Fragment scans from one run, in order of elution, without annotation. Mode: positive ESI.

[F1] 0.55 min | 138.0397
56.9651:42 84.9597:100 102.9701:13 115.0242:6 133.0345:21

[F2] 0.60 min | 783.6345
80.9478:100 82.9449:42 96.9218:25 98.9190:11 112.8957:36 114.8929:18 138.9066:9 196.8650:38 198.8620:51 200.8589:17 254.8236:47 256.8203:98 258.8173:59 314.7781:24 316.7756:18 372.7375:9 374.7353:15 432.6937:8

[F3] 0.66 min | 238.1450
90.9478:6 107.9502:7 131.9507:6 133.9659:8 145.9663:9 149.9613:12 151.9766:15 163.9765:22 164.9847:8 177.9922:100 179.9714:6 208.0023:7

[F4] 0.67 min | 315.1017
84.0806:3 97.0286:4 117.0188:2 156.0776:3 159.1739:2 268.8912:4 315.1031:100

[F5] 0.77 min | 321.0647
149.0123:5 172.9525:6 199.0080:13 211.0080:15 222.0137:5 223.0113:9 228.0222:5 228.9795:97 229.0181:100 241.0222:5 246.9892:41

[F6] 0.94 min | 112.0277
56.9651:16 57.0338:6 75.0097:16 84.0150:100 90.0149:7 93.0202:82 99.0203:5

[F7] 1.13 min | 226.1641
81.0697:8 95.0798:6 129.9783:7 152.9867:13 162.1044:7 164.9847:24 179.0013:7 184.9476:100 197.0125:39 207.0550:27 208.0580:7 209.0127:13 223.0763:35

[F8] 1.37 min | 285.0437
81.0700:4 154.9822:8 164.9848:22 192.9790:10 209.0598:12 211.0079:11 211.0560:23 221.0100:23 229.0186:100 235.0760:9 239.0214:19 244.9503:26 247.0754:17 255.0340:67 265.0861:60 267.0355:9 285.0443:36

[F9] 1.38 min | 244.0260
158.9812:4 164.9843:14 202.9996:14 221.0105:100

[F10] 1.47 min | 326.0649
72.9373:6 149.9608:9 155.9875:6 159.9822:10 161.9612:46 177.9921:47 204.0084:37 205.0388:52 222.0185:59 223.0488:10 233.0328:100 234.0380:19 235.0253:7 251.0440:21 252.0280:76 266.0435:10 285.0016:31 303.0117:9

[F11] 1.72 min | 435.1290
219.0538:88 237.0643:100 255.0305:84 273.0413:5 399.1543:10

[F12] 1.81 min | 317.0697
187.0079:9 219.0537:21 225.0237:8 237.0644:16 242.0376:7 243.0340:100 269.0498:9 317.0709:42

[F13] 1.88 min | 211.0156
88.9685:5 111.9844:7 113.9639:5 135.0233:7 136.0266:6 146.9738:95 164.9843:26 169.9898:100 174.0422:6 188.0004:7

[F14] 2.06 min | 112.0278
56.9651:18 75.0097:15 84.0150:100 90.0149:5 93.0203:72 99.0201:5

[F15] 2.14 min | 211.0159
111.9844:7 113.9636:6 123.0230:6 135.0231:10 136.0267:8 146.9738:96 164.9845:26 169.9898:100 174.0419:6 188.0002:10 193.0976:11

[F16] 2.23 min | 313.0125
164.9846:9 191.0001:16 202.9993:8 277.0365:100

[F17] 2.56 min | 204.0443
121.9577:8 126.0438:8 133.0075:5 145.0075:33 145.0647:12 151.0180:8 163.0179:100 181.0286:44 186.1488:6

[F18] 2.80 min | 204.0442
121.9579:11 133.0074:4 139.9821:4 145.0075:35 151.0182:8 163.0179:100 181.0286:42

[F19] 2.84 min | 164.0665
82.0138:21 100.0243:100 105.0335:15 115.0866:18 118.0348:31 121.9579:15 123.0401:11 123.9548:12 139.9820:5 141.0512:4 145.0077:5 149.0122:9 164.0695:6

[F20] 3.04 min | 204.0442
121.9579:12 133.0078:4 139.9819:5 145.0075:35 151.0182:9 163.0179:100 181.0286:45

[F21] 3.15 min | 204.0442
121.9578:11 133.0074:4 139.9819:5 145.0075:35 151.0183:9 163.0179:100 181.0286:42

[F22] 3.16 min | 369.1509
58.9994:3 84.0807:4 286.0035:4 294.1086:4 296.0202:4 323.1580:5 327.0784:27 327.1121:4 369.1504:100

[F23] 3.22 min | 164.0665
82.0137:20 100.0242:100 105.0334:11 115.0866:24 118.0348:36 121.9577:12 123.0401:11 123.9548:7 131.0012:5 136.0755:5 149.0120:12

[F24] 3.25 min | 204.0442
121.9578:15 133.0075:4 139.9821:5 145.0075:37 151.0183:8 162.0549:100 163.0179:100 163.0582:23 181.0285:43

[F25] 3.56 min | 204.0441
121.9579:20 133.0076:5 139.9816:5 145.0075:37 151.0181:9 163.0179:100 181.0286:47

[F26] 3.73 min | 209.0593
84.9597:39 102.9701:5 123.0231:18 125.9862:12 133.0075:8 135.0231:72 143.9967:9 147.0236:4 149.0387:3 153.0337:26 161.0389:8 173.0388:38 191.0493:7 209.0598:100

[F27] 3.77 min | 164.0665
82.0138:21 100.0243:100 105.0335:9 115.0866:23 118.0348:34 121.9578:9 123.0402:13 123.9548:8 131.0016:5 141.0508:6 149.0121:12

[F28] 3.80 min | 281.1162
84.9595:5 107.0491:59 133.0646:29 145.0645:12 159.0795:3 161.0598:15 175.0748:3 187.0752:36 199.0388:11 217.0494:31 219.0783:3 235.0582:3 235.1103:3 237.0894:3 239.1063:13 263.1058:38 281.1148:100

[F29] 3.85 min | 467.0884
133.0649:5 156.0765:4 325.0155:6 343.0255:4 355.0261:10 355.0757:4 367.0260:100 373.0866:14 375.0818:11 385.0365:56 391.0963:13 403.0471:38 408.0534:7 411.1021:13 421.0575:12 429.1137:13 447.1209:7

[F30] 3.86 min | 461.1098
158.1172:27 239.1817:4 272.1867:4 285.1829:5 369.0633:48 387.0748:100 410.0912:6

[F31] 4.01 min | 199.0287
74.0964:13 97.0077:9 106.9919:48 115.9640:11 125.0025:100 128.9508:5 130.0078:5 143.0703:5 148.0185:5 158.0029:85 176.0133:32

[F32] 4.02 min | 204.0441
121.9579:25 139.9700:4 139.9817:6 145.0075:35 151.0182:8 163.0179:100 181.0286:46

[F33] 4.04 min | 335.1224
69.0700:100 81.0699:5 97.0648:19 137.0599:5 140.0712:5 150.0550:89 166.0499:13 190.1226:10 202.1217:19 218.1179:46 228.1016:22 234.1120:10 246.1129:39 271.1071:5 287.1031:6 289.1173:5 299.1030:15 317.1118:22

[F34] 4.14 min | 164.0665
82.0137:19 100.0242:100 105.0334:6 115.0865:17 118.0348:33 121.9579:8 123.0401:12 123.9549:6 141.0510:5 149.0121:9

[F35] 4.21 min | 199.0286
74.0964:12 97.0076:8 106.9919:44 115.9640:10 125.0025:100 130.0081:5 148.0182:6 158.0028:78 176.0134:33

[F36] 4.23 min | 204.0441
121.9578:26 139.9687:4 139.9822:5 145.0076:37 151.0181:8 163.0178:100 181.0286:48

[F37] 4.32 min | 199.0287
74.0964:13 97.0076:10 106.9919:58 115.9641:15 125.0025:100 128.9507:5 130.0079:5 133.9745:5 148.0186:7 158.0028:93 176.0134:35

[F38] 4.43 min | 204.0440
121.9579:28 133.0076:5 139.9688:4 139.9819:5 145.0076:36 151.0182:7 162.0309:4 163.0178:100 181.0286:47

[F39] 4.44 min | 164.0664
82.0137:20 100.0243:100 105.0334:7 115.0866:17 118.0349:33 121.9578:7 123.0401:13 123.9549:5 141.0508:5 149.0120:9

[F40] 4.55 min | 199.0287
74.0964:14 97.0076:12 106.9919:51 115.9642:19 125.0025:100 128.9506:5 130.0080:6 148.0183:6 158.0029:87 176.0134:34

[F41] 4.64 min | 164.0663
82.0137:20 100.0242:100 105.0334:7 115.0866:17 118.0348:32 121.9578:8 123.0402:14 123.9548:5 141.0508:5 149.0121:8

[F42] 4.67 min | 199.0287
74.0965:11 97.0075:9 106.9919:50 115.9640:15 125.0025:100 128.9509:6 130.0077:5 133.9747:4 148.0183:7 158.0028:80 176.0133:32

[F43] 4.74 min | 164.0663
82.0137:21 100.0243:100 105.0334:7 115.0866:16 118.0349:32 121.9578:8 123.0402:14 123.9548:5 141.0510:6 149.0121:8

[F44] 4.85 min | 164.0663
82.0137:21 100.0243:100 105.0335:8 115.0866:15 118.0348:35 121.9578:8 123.0403:14 123.9547:4 141.0506:6 149.0121:8

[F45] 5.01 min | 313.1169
84.9597:15 93.0701:7 137.0594:8 199.0387:39 217.0495:100 235.0606:9 240.0658:9 249.1846:29 267.1951:40 277.1797:8

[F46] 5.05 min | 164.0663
82.0137:19 100.0242:100 105.0334:6 115.0865:28 118.0348:30 121.9578:7 123.0401:15 123.9547:5 131.0014:5 132.0494:4 141.0509:6 149.0121:14

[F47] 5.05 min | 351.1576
269.1061:22 287.1162:97 305.1267:100 310.1328:8 328.1424:8 333.2032:6

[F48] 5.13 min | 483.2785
115.0868:5 253.1286:15 271.1387:40 289.1490:100 369.1971:4 465.2679:30 483.2795:36

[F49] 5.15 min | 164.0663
82.0137:20 100.0243:100 105.0335:7 115.0866:14 118.0348:32 121.9578:7 123.0401:15 123.9548:5 141.0508:5 149.0121:6

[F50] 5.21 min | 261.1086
90.9768:6 116.0703:8 121.1015:5 121.9566:5 131.0013:5 154.9423:5 168.9760:4 172.9521:11 178.9079:5 186.9861:8 190.9622:5 219.0971:11 223.0481:6 225.0202:4 256.1794:5 261.1081:100

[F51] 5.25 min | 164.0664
82.0137:20 100.0243:100 105.0334:6 115.0866:16 118.0348:33 121.9578:6 123.0403:16 123.9548:5 141.0508:5 149.0121:7

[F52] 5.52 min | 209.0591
84.9596:100 102.9702:16 117.9596:7 123.0232:9 125.9536:4 125.9862:36 135.0231:31 143.9967:33 153.0338:12 173.0388:20 209.0598:43

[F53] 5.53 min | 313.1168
84.9597:12 199.0388:36 217.0494:100 235.0595:9 240.0664:11

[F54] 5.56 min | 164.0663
82.0137:20 100.0242:100 105.0334:5 115.0866:17 118.0348:33 121.9578:7 123.0402:16 141.0507:6 149.0121:9

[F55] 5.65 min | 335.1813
99.0441:9 294.2401:100 335.1825:74

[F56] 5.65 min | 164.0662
82.0137:18 100.0242:100 105.0335:6 115.0866:25 118.0349:36 121.9578:6 123.0401:17 123.9547:4 132.0493:4 141.0507:8 149.0121:13

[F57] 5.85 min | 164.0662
82.0137:22 100.0242:100 105.0335:7 115.0865:17 118.0348:33 121.9577:6 123.0401:16 141.0506:7 149.0121:9

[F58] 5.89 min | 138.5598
55.9348:4 56.9651:100 84.0150:6 97.9913:11 104.0362:8 113.0415:7 121.0394:5 128.9506:10

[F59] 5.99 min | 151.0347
82.0140:5 87.0042:5 88.0041:19 88.0756:5 95.0855:5 96.0206:21 97.0096:13 100.0242:36 105.0259:14 108.0562:42 109.9584:9 110.0088:9 111.0202:18 113.0709:39 118.0349:11 119.0635:100 128.0193:65 151.0359:9

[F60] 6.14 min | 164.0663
82.0137:21 100.0242:100 105.0334:7 115.0866:13 118.0348:33 121.9579:5 123.0402:17 141.0509:6 149.0119:7

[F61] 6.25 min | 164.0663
82.0137:21 100.0242:100 105.0334:6 115.0865:15 118.0348:34 121.9578:5 123.0402:17 141.0508:7 149.0121:7

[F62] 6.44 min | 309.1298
80.9479:3 90.0227:3 113.0712:3 137.0691:11 202.8953:19 203.8957:6 220.9058:61 221.9059:22 225.9109:5 238.9162:6 243.9218:6 291.1954:5 309.1305:100

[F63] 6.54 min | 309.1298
81.0701:2 95.0855:3 137.0686:12 138.0713:2 183.0115:3 192.9116:3 202.8953:12 203.8956:4 220.9060:52 221.9053:17 238.9162:10 239.9184:3 243.9219:9 279.8973:2 309.1307:100

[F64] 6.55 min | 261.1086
65.9616:10 72.9996:7 97.9028:8 113.0709:44 116.1199:8 173.0229:11 199.0402:11 201.0716:18 233.1880:8 261.1065:100

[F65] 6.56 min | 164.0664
82.0138:19 100.0243:100 105.0335:7 115.0866:14 118.0348:34 121.9579:5 123.0402:17 141.0507:6 149.0121:7

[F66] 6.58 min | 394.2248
185.0479:6 203.0584:7 227.0953:47 243.0897:34 245.1059:51 250.1119:6 257.1068:24 261.1011:28 266.1057:5 275.1166:19 311.1537:5 335.1898:13 353.1607:6 353.1998:78 371.2102:100 394.2239:11

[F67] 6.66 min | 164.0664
82.0137:17 100.0243:100 105.0335:6 115.0866:16 118.0348:32 123.0402:16 141.0508:7 149.0122:8

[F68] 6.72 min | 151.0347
82.0138:8 87.0040:24 88.0042:58 96.0207:20 97.0095:45 100.0243:29 105.0260:9 108.0562:53 110.0200:10 111.0202:67 113.0710:43 113.9637:12 115.9642:15 117.0616:8 118.0350:8 119.0364:13 119.0635:100 128.0192:43

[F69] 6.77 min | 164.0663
82.0138:18 100.0242:100 105.0335:6 115.0865:15 118.0349:33 123.0402:17 141.0506:7 149.0120:7

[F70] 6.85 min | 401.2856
57.0420:2 79.9806:3 83.0854:3 102.9869:2 103.0422:3 115.0365:49 115.0855:3 137.0683:4 140.1707:3 175.9248:2 181.1873:3 255.2113:7 273.2209:5 283.2626:36 284.2665:12 287.1124:11 347.1574:3 401.2884:100

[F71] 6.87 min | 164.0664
82.0137:20 100.0243:100 105.0335:7 115.0865:20 118.0348:36 121.9578:4 123.0401:18 131.0016:4 141.0506:7 149.0120:10

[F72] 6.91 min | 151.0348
78.9990:5 87.0040:19 88.0041:46 96.0210:10 97.0095:36 100.0242:24 105.0258:8 108.0562:36 111.0202:56 113.0708:34 113.9638:10 115.9641:18 118.0347:9 119.0365:9 119.0634:100 128.0191:24 133.9751:8 138.9800:8

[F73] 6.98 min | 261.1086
61.0292:9 75.9174:10 90.9766:23 113.0709:46 173.0243:13 191.0108:13 201.0726:25 261.1071:100

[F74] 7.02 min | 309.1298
95.0858:3 98.9841:4 109.1020:2 135.1170:3 137.0686:12 202.8950:18 203.8957:4 220.9059:55 221.9067:18 238.9169:10 243.9221:10 309.1307:100

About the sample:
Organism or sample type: Ceratotherium simum
Acquired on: Q Exactive
Run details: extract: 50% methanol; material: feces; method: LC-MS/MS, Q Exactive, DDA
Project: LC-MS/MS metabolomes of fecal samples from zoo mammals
